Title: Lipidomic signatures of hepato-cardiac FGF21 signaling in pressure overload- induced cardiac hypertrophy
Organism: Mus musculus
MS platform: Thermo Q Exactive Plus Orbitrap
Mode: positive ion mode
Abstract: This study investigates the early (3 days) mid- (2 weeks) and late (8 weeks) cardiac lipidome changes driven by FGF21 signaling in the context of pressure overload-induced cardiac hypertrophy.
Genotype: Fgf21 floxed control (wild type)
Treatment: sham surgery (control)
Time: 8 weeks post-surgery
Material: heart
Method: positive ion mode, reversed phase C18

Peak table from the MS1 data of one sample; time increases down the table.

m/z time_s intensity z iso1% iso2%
152.1436 854 6.4e5 - - -
248.1870 854 6.3e5 - - -
283.2380 854 6.2e5 - - -
284.1969 854 6.0e5 - - -
310.2239 854 6.0e5 - - -
238.1439 855 7.6e5 - - -
221.2014 855 6.8e5 - - -
340.3939 855 6.5e5 - - -
157.0973 855 5.9e5 - - -
224.1869 857 6.5e5 - - -
321.2537 857 5.9e5 - - -
160.0970 859 7.0e5 - - -
280.2382 859 6.9e5 - - -
209.1762 859 6.8e5 - - -
170.1371 859 6.3e5 - - -
193.0974 859 5.8e5 - - -
178.0865 859 5.5e5 - - -
256.1656 861 6.6e5 - - -
242.2056 861 5.8e5 - - -
308.1968 863 7.0e5 - - -
173.1077 863 6.3e5 - - -
244.2020 863 6.2e5 - - -
163.1079 863 5.7e5 - - -
162.1126 866 1.2e6 - - -
257.1496 868 6.9e5 - - -
157.1700 874 8.2e5 - - -
224.1869 874 6.2e5 - - -
207.1606 875 1.2e6 - - -
238.2026 875 1.1e6 - - -
255.1815 875 8.5e5 - - -
268.2383 875 8.1e5 - - -
293.2447 875 8.0e5 - - -
262.2027 877 9.3e5 - - -
307.2128 877 8.7e5 - - -
285.1809 877 7.9e5 - - -
265.1660 877 7.7e5 - - -
163.0868 877 7.3e5 - - -
283.2016 877 7.2e5 - - -
259.1653 877 6.9e5 - - -
187.1233 879 7.4e5 - - -
152.1265 881 7.2e5 - - -
162.1125 883 1.4e6 - - -
228.1344 883 8.3e5 - - -
178.1076 883 7.4e5 - - -
202.1804 883 6.2e5 - - -
178.0865 883 5.7e5 - - -
193.1612 884 7.1e5 - - -
188.1648 884 6.7e5 - - -
279.1816 884 6.1e5 - - -
220.1335 886 8.3e5 - - -
162.1125 890 1.2e6 - - -
218.1543 890 8.7e5 - - -
193.0974 890 6.4e5 - - -
233.1287 890 5.9e5 - - -
705.5200 892 9.3e5 - - -
183.1213 892 8.0e5 - - -
924.6479 892 6.8e5 - - -
482.4057 892 6.4e5 - - -
396.3322 892 6.4e5 - - -
264.1820 892 5.7e5 - - -
283.2380 893 6.9e5 - - -
308.1969 893 6.3e5 - - -
256.1656 895 6.0e5 - - -
265.1659 897 6.0e5 - - -
178.0865 899 6.6e5 - - -
321.2537 904 7.5e5 - - -
307.2016 910 9.7e5 - - -
307.2492 910 7.1e5 - - -
252.1788 910 7.1e5 - - -
236.2122 910 7.1e5 - - -
284.2122 910 6.7e5 - - -
203.1182 911 9.2e5 - - -
276.2263 911 8.5e5 - - -
243.1857 911 7.9e5 - - -
269.1761 911 7.7e5 - - -
262.1551 911 7.6e5 - - -
152.1436 911 7.5e5 - - -
162.1124 913 1.3e6 - - -
304.2020 913 9.7e5 - - -
187.1232 913 6.8e5 - - -
173.1287 919 7.5e5 - - -
162.1120 920 1.3e6 - - -
181.1701 922 9.2e5 - - -
571.4148 922 7.9e5 - - -
281.2223 924 9.8e5 - - -
161.1156 924 8.9e5 - - -
255.1815 924 7.9e5 - - -
279.1815 924 7.4e5 - - -
268.2382 924 7.2e5 - - -
308.1968 924 7.0e5 - - -
173.1076 924 6.9e5 - - -
272.1757 924 6.7e5 - - -
800.7251 926 1.2e6 - - -
285.3344 926 1.2e6 - - -
228.1786 926 1.1e6 - - -
817.7238 926 9.7e5 - - -
238.1439 926 8.9e5 - - -
749.5463 926 8.9e5 - - -
207.1687 926 8.9e5 - - -
269.1972 926 8.9e5 - - -
170.1653 926 8.8e5 - - -
254.1499 926 8.8e5 - - -
396.3321 926 7.7e5 - - -
211.1555 926 7.2e5 - - -
223.1553 926 7.2e5 - - -
193.0974 926 7.1e5 - - -
304.2019 927 7.6e5 - - -
340.3938 931 9.5e5 - - -
282.2176 933 8.3e5 - - -
285.1808 933 7.8e5 - - -
209.1844 936 9.4e5 - - -
208.1698 936 8.0e5 - - -
212.1476 938 7.8e5 - - -
816.7202 940 1.5e6 - - -
283.2380 940 9.2e5 - - -
293.2453 940 8.3e5 - - -
187.1232 940 7.2e5 - - -
154.1421 940 7.1e5 - - -
836.5954 942 1.5e6 - - -
173.1077 942 8.2e5 - - -
178.1592 944 8.2e5 - - -
992.8634 949 1.3e6 - - -
1048.8895 949 1.3e6 - - -
259.1653 949 7.3e5 - - -
178.1076 951 8.8e5 - - -
236.2121 954 8.5e5 - - -
275.1754 954 8.3e5 - - -
157.1700 954 8.2e5 - - -
284.2121 954 7.1e5 - - -
280.2212 954 6.8e5 - - -
573.4410 956 9.7e5 - - -
266.1976 956 8.9e5 - - -
272.1757 956 7.6e5 - - -
279.1816 956 7.4e5 - - -
185.2014 956 7.0e5 - - -
224.1869 956 7.0e5 - - -
313.2121 958 7.1e5 - - -
310.2239 959 8.9e5 - - -
233.1286 959 6.8e5 - - -
197.2015 961 7.6e5 - - -
163.0868 961 7.1e5 - - -
152.1436 963 6.2e5 - - -
259.1653 967 6.9e5 - - -
268.2383 972 7.0e5 - - -
265.1659 972 6.5e5 - - -
272.1757 974 7.1e5 - - -
183.1573 977 7.9e5 - - -
310.2125 977 6.2e5 - - -
202.1804 981 6.4e5 - - -
193.1612 984 6.5e5 - - -
298.2125 984 5.8e5 - - -
188.1647 990 7.2e5 - - -
236.1397 990 7.0e5 - - -
272.2122 992 6.6e5 - - -
396.3323 993 6.8e5 - - -
265.1659 993 6.6e5 - - -
284.1969 993 6.3e5 - - -
280.2212 995 7.2e5 - - -
193.1612 995 7.2e5 - - -
197.2015 999 7.3e5 - - -
189.1318 999 7.0e5 - - -
280.2382 1000 7.5e5 - - -
272.1969 1002 7.0e5 - - -
529.3681 1002 6.6e5 - - -
158.1370 1002 5.7e5 - - -
236.2121 1006 6.8e5 - - -
295.2492 1007 6.0e5 - - -
163.0868 1009 7.9e5 - - -
238.1993 1009 7.1e5 - - -
304.2020 1011 8.0e5 - - -
310.2125 1016 7.2e5 - - -
155.1545 1018 7.3e5 - - -
313.2121 1018 7.1e5 - - -
224.1868 1018 6.2e5 - - -
189.1318 1020 6.5e5 - - -
295.2492 1022 6.9e5 - - -
160.0759 1023 1.2e6 - - -
214.1188 1023 7.0e5 - - -
254.1499 1025 7.7e5 - - -
221.2014 1025 7.2e5 - - -
253.2103 1027 1.0e6 - - -
173.1077 1027 8.8e5 - - -
183.1573 1027 7.0e5 - - -
236.1397 1029 6.2e5 - - -
154.1422 1031 8.3e5 - - -
193.1612 1031 7.0e5 - - -
178.0865 1032 8.3e5 - - -
305.2450 1034 8.3e5 - - -
197.1844 1034 7.8e5 - - -
284.2122 1034 7.6e5 - - -
152.1436 1036 7.6e5 - - -
482.4055 1036 6.7e5 - - -
180.1578 1036 6.1e5 - - -
280.2212 1043 8.9e5 - - -
202.1077 1043 6.5e5 - - -
257.1496 1045 8.0e5 - - -
157.0973 1045 6.8e5 - - -
266.1976 1046 6.0e5 - - -
157.1700 1048 8.1e5 - - -
293.2459 1050 5.8e5 - - -
